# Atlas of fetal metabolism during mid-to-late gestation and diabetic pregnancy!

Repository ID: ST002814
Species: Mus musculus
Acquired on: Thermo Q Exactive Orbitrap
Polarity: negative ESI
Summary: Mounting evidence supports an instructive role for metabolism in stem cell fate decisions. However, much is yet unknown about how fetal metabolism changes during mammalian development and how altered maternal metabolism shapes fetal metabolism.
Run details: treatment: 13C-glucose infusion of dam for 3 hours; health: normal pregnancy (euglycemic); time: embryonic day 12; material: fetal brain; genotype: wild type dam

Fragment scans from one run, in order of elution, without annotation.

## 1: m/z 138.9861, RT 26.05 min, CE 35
74.9920(0.36)
78.9576(1.00)
84.0711(0.31)
113.9334(0.52)

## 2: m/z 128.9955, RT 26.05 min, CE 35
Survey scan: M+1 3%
58.9925(0.94)
68.9943(0.83)
85.0280(0.12)
128.9954(1.00)

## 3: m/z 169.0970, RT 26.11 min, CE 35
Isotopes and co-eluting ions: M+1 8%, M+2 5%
66.0334(0.02)
71.0124(0.07)
125.0955(0.05)
169.0969(1.00)

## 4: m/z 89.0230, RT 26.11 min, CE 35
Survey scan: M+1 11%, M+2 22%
71.1052(0.04)
87.0079(0.04)
89.0230(1.00)

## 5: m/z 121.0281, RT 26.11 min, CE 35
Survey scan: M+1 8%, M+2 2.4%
79.9558(0.08)
81.1057(0.09)
93.0330(0.27)
94.9914(0.15)
121.0282(1.00)

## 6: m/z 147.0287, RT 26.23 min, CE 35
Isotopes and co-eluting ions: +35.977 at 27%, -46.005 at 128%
59.0781(0.46)
61.9867(0.55)
67.9313(0.54)
147.0279(1.00)

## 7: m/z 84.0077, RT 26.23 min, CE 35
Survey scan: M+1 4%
53.0195(0.79)
53.9339(0.87)
56.9402(0.84)
59.9701(0.89)
60.9236(0.84)
64.0657(0.97)
65.9652(0.93)
68.0319(0.85)
70.0246(1.00)
71.9339(0.83)
75.9602(0.82)
81.0384(1.00)
81.0568(0.83)
81.9691(0.89)

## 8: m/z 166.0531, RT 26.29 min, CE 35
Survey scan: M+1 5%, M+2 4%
68.9943(0.07)
79.9559(0.38)
80.9637(0.03)
166.0530(1.00)

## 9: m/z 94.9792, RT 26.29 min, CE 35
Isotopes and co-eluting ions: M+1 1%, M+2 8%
76.9686(1.00)
94.9791(0.68)

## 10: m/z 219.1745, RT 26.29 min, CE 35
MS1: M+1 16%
219.0916(0.01)
219.1156(0.01)
219.1394(0.01)
219.1746(1.00)
219.2197(0.01)
219.2468(0.01)
219.2716(0.01)

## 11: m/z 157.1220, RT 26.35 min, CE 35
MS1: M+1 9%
90.9700(0.06)
113.0596(0.15)
134.9712(0.03)
138.9204(0.02)
157.1221(1.00)

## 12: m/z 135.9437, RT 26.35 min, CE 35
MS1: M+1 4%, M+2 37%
109.9407(1.00)
135.9437(0.76)
